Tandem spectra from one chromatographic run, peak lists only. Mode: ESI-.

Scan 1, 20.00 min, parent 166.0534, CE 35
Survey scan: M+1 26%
74.993: 39;
79.956: 493;
80.964: 27;
81.045: 47;
82.040: 45;
83.024: 32;
97.039: 67;
109.040: 30;
123.055: 25;
123.066: 22;
124.050: 114;
125.035: 41;
139.050: 39;
166.054: 1000

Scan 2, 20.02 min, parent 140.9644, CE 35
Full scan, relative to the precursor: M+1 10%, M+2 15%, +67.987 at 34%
63.961: 50;
74.993: 1000

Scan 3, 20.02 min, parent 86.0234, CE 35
68.013: 55;
86.023: 1000

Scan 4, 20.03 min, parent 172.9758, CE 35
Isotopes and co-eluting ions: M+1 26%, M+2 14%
65.013: 81;
74.993: 492;
90.970: 117;
91.029: 42;
106.040: 47;
119.024: 55;
131.081: 354;
132.056: 105;
132.983: 1000;
146.035: 101;
146.072: 45;
154.947: 61;
154.959: 212;
172.976: 858

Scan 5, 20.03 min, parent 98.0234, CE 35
66.008: 35;
67.048: 20;
69.881: 23;
70.029: 35;
80.013: 28;
80.024: 30;
98.023: 1000

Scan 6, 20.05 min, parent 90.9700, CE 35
50.002: 61;
59.966: 11;
64.018: 14;
74.990: 103;
86.977: 7;
90.970: 1000

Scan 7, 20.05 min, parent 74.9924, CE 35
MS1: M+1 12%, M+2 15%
74.993: 1000

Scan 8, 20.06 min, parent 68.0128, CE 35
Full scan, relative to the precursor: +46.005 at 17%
50.002: 355;
65.997: 32;
68.013: 1000

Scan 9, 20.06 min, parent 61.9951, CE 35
60.992: 7;
61.987: 1000;
61.995: 458

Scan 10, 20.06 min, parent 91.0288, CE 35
50.002: 219;
59.966: 35;
61.065: 15;
64.018: 46;
74.989: 225;
91.029: 1000

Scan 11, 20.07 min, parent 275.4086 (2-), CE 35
74.992: 153;
208.949: 366;
221.682: 103;
221.692: 128;
236.923: 140;
248.929: 204;
248.942: 248;
248.965: 1000;
249.430: 175;
249.912: 354;
249.928: 121;
249.966: 344;
252.915: 120;
253.414: 93;
253.914: 81;
261.918: 113;
262.417: 135;
262.902: 137;
262.916: 123;
271.907: 83;
275.410: 142;
300.901: 155

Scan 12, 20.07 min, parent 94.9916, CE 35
76.969: 1000;
94.992: 463

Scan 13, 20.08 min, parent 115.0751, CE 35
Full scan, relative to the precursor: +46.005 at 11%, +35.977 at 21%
59.013: 52;
64.018: 39;
67.895: 37;
71.013: 82;
71.049: 159;
73.039: 248;
74.993: 501;
89.013: 94;
115.075: 1000

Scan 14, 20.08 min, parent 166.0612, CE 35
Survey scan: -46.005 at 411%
74.992: 120;
79.956: 1000;
80.964: 49;
81.045: 67;
82.040: 67;
97.039: 84;
123.055: 55;
124.051: 128;
124.087: 41;
125.035: 51;
139.050: 61

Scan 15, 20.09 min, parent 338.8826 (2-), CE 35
69.558: 106;
74.324: 104;
74.327: 98;
116.678: 114;
204.050: 98;
226.685: 114;
256.947: 109;
264.929: 255;
272.924: 649;
277.905: 142;
277.919: 176;
278.418: 128;
286.922: 137;
290.397: 151;
290.908: 341;
298.903: 238;
303.886: 349;
312.899: 133;
312.916: 1000;
312.938: 211;
316.914: 161;
325.884: 100

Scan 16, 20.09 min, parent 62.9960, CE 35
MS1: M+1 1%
62.996: 1000

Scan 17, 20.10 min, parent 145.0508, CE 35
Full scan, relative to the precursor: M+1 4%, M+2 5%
65.013: 70;
77.013: 75;
104.024: 43;
118.040: 1000;
145.051: 426

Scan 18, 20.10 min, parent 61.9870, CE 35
60.992: 11;
61.987: 1000;
61.995: 493

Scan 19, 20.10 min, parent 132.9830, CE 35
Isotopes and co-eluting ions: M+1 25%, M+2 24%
65.013: 26;
74.992: 85;
91.029: 23;
92.032: 6;
93.000: 33;
105.045: 6;
106.040: 18;
132.983: 1000

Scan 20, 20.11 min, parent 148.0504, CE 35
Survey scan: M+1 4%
65.013: 174;
65.997: 88;
74.993: 1000;
92.049: 74;
105.045: 57;
106.040: 200;
121.040: 100;
146.097: 87;
148.051: 543

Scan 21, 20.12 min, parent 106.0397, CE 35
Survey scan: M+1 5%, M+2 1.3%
64.018: 106;
65.013: 146;
79.029: 7;
106.040: 1000

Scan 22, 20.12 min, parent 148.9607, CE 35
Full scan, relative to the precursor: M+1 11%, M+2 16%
74.993: 566;
106.040: 37;
148.961: 1000

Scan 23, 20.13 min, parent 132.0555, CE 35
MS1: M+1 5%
58.029: 58;
64.018: 77;
65.013: 145;
67.029: 737;
74.993: 129;
81.045: 213;
91.029: 1000;
105.045: 353;
106.040: 53;
132.056: 913

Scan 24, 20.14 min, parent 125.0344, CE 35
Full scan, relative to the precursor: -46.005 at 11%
65.997: 458;
67.029: 759;
76.007: 176;
81.044: 195;
82.040: 157;
125.034: 1000

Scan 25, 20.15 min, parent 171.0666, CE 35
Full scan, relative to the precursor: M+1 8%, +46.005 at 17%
65.013: 426;
71.935: 33;
81.044: 111;
89.013: 265;
105.045: 214;
106.040: 70;
117.045: 53;
120.056: 35;
127.075: 76;
129.045: 120;
130.040: 209;
144.019: 51;
144.056: 379;
171.067: 1000

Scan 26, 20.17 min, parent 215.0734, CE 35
65.957: 115;
66.965: 228;
74.993: 33;
92.049: 25;
93.053: 37;
132.983: 36;
138.038: 30;
139.042: 14;
142.996: 36;
144.000: 48;
144.008: 46;
147.100: 83;
148.961: 216;
149.115: 140;
158.007: 15;
159.010: 19;
171.019: 14;
174.940: 61;
188.953: 20;
192.951: 37;
215.073: 1000

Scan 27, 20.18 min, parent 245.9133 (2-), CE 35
72.783: 105;
74.992: 736;
82.340: 81;
203.959: 89;
218.275: 388;
219.934: 339;
219.944: 158;
220.434: 172;
228.949: 184;
232.923: 1000;
233.424: 232;
241.442: 116;
241.940: 215;
242.442: 96;
245.913: 197;
254.930: 264;
255.429: 138;
276.924: 92;
302.035: 87;
338.895: 177;
395.910: 97;
475.708: 83

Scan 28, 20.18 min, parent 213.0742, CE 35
63.961: 101;
64.969: 212;
65.968: 13;
92.049: 31;
93.053: 30;
136.043: 27;
137.046: 17;
141.000: 39;
142.004: 48;
147.100: 79;
148.112: 17;
149.115: 119;
156.011: 14;
157.015: 23;
213.078: 1000

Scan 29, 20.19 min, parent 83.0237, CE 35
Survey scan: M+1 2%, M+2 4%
65.013: 16;
65.997: 6;
83.024: 1000

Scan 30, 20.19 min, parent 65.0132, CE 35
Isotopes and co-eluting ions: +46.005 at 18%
64.005: 24;
65.013: 1000

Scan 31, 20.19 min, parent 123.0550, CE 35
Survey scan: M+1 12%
58.029: 110;
60.992: 59;
63.978: 40;
64.018: 85;
65.013: 94;
66.009: 43;
79.029: 71;
81.045: 808;
82.029: 229;
82.040: 59;
95.013: 39;
95.060: 72;
96.044: 55;
123.055: 1000

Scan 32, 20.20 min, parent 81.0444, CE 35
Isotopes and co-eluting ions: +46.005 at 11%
52.076: 7;
64.018: 56;
65.013: 167;
75.995: 8;
78.958: 9;
81.045: 1000

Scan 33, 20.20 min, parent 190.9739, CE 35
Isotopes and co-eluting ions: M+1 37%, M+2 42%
74.993: 10;
76.990: 5;
90.970: 25;
132.983: 18;
134.981: 5;
150.958: 24;
164.938: 66;
190.974: 1000

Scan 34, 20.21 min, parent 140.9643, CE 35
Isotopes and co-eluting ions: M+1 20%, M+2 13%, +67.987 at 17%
63.961: 58;
74.993: 1000

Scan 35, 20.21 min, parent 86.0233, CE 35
76.005: 47;
77.990: 43;
80.112: 40;
82.096: 43;
86.024: 1000

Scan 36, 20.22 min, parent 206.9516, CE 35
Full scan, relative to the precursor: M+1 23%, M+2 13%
74.993: 15;
132.983: 71;
188.941: 7;
206.952: 1000

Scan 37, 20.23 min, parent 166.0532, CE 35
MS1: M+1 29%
58.029: 29;
65.013: 30;
67.029: 38;
74.992: 61;
79.956: 498;
80.964: 42;
81.045: 67;
82.029: 24;
82.040: 67;
95.024: 22;
97.040: 73;
109.039: 58;
123.055: 30;
124.050: 117;
125.035: 29;
139.050: 40;
150.008: 21;
166.054: 1000

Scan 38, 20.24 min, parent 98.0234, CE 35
58.030: 20;
66.008: 34;
70.029: 43;
98.023: 1000

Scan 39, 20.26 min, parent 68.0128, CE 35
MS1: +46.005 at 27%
50.002: 370;
65.997: 34;
68.013: 1000

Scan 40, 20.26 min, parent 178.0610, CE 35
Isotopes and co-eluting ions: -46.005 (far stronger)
61.987: 490;
66.008: 189;
67.029: 206;
68.013: 209;
81.045: 226;
82.029: 273;
82.040: 370;
107.024: 312;
108.056: 181;
109.040: 416;
110.024: 217;
119.024: 398;
121.012: 159;
133.040: 161;
135.055: 233;
136.051: 441;
151.050: 446;
151.061: 198;
160.051: 229;
178.061: 1000

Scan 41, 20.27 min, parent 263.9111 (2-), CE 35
74.993: 203;
202.947: 240;
203.448: 195;
215.936: 303;
217.205: 250;
217.218: 280;
224.942: 1000;
225.442: 304;
228.927: 267;
237.920: 239;
237.932: 779;
238.432: 295;
250.412: 393;
250.909: 687;
250.923: 801;
251.422: 291;
259.428: 302;
259.926: 591;
260.427: 191;
263.911: 264;
272.417: 250;
272.917: 247

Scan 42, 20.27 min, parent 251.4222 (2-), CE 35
74.992: 387;
94.992: 195;
197.081: 212;
202.947: 262;
203.448: 302;
203.947: 419;
215.937: 467;
216.438: 533;
216.936: 384;
224.942: 586;
225.443: 647;
225.941: 640;
229.926: 208;
237.905: 295;
237.932: 520;
238.432: 634;
238.931: 552;
251.422: 287;
260.427: 203;
268.965: 738;
276.942: 1000;
277.943: 444

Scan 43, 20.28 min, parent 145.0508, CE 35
64.018: 42;
65.013: 54;
77.013: 92;
118.040: 1000;
145.051: 398

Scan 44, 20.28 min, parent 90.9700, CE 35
50.002: 59;
59.966: 8;
69.997: 7;
70.068: 8;
70.090: 8;
73.979: 8;
74.989: 97;
90.970: 1000

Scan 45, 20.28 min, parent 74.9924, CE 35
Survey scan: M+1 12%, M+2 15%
74.993: 1000

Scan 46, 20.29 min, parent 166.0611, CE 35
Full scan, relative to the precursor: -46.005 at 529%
74.993: 90;
79.956: 1000;
80.964: 74;
81.045: 108;
82.040: 87;
97.039: 126;
124.051: 226;
139.050: 57

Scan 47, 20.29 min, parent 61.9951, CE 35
60.992: 7;
61.987: 1000;
61.995: 485

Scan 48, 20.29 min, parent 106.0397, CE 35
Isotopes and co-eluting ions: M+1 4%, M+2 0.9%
64.018: 106;
65.013: 148;
79.029: 6;
106.040: 1000

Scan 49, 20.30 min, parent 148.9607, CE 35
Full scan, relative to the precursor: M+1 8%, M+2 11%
74.993: 601;
106.040: 34;
148.961: 1000

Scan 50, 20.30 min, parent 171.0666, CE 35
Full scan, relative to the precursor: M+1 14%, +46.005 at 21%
65.013: 72;
74.993: 507;
90.970: 140;
91.029: 48;
119.024: 51;
131.082: 84;
132.056: 115;
132.983: 1000;
146.035: 94;
154.947: 62;
154.959: 215

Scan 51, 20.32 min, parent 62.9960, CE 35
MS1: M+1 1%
60.992: 7;
62.996: 1000

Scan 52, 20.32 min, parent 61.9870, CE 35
60.992: 9;
61.987: 1000;
61.995: 488

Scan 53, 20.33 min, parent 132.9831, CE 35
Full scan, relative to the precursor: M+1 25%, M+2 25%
65.013: 37;
65.997: 5;
67.029: 10;
74.992: 94;
82.040: 8;
91.029: 35;
92.024: 11;
92.032: 8;
93.000: 31;
105.044: 9;
106.040: 27;
132.983: 1000

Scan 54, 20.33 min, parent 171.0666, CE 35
61.012: 27;
65.013: 386;
78.958: 51;
81.044: 82;
89.013: 234;
105.045: 224;
106.040: 69;
117.045: 58;
127.075: 62;
127.111: 38;
129.045: 86;
130.040: 207;
130.955: 29;
131.999: 33;
144.056: 481;
146.058: 31;
167.903: 35;
171.067: 1000

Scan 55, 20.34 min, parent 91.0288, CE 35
50.002: 209;
64.018: 49;
64.945: 22;
74.990: 358;
91.029: 1000

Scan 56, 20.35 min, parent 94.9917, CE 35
76.969: 1000;
94.992: 528

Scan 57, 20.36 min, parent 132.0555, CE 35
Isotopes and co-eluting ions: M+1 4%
64.018: 56;
65.013: 158;
67.029: 753;
74.993: 121;
81.045: 211;
91.029: 1000;
105.045: 331;
132.056: 912

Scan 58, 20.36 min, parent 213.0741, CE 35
63.961: 97;
64.969: 207;
65.968: 11;
92.049: 25;
93.053: 31;
136.043: 29;
137.046: 14;
141.001: 30;
142.004: 43;
147.100: 79;
148.112: 14;
149.116: 114;
156.012: 18;
157.015: 23;
213.078: 1000

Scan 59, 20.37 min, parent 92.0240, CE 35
50.002: 70;
65.013: 1000;
92.024: 618

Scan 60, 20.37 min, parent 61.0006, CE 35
60.992: 1000

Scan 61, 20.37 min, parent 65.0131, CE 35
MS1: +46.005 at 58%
64.005: 25;
64.969: 6;
65.013: 1000

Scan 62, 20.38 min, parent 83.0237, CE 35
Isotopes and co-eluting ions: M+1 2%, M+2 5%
65.013: 16;
65.997: 5;
83.024: 1000

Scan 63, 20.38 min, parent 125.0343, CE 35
54.083: 183;
65.997: 425;
67.029: 748;
117.020: 209;
125.035: 1000

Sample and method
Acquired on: Q Exactive
Study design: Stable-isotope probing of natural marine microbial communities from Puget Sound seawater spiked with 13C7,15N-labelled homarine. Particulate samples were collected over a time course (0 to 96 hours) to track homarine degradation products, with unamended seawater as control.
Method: HILIC negative mode DDA
Run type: pooled QC
Sample: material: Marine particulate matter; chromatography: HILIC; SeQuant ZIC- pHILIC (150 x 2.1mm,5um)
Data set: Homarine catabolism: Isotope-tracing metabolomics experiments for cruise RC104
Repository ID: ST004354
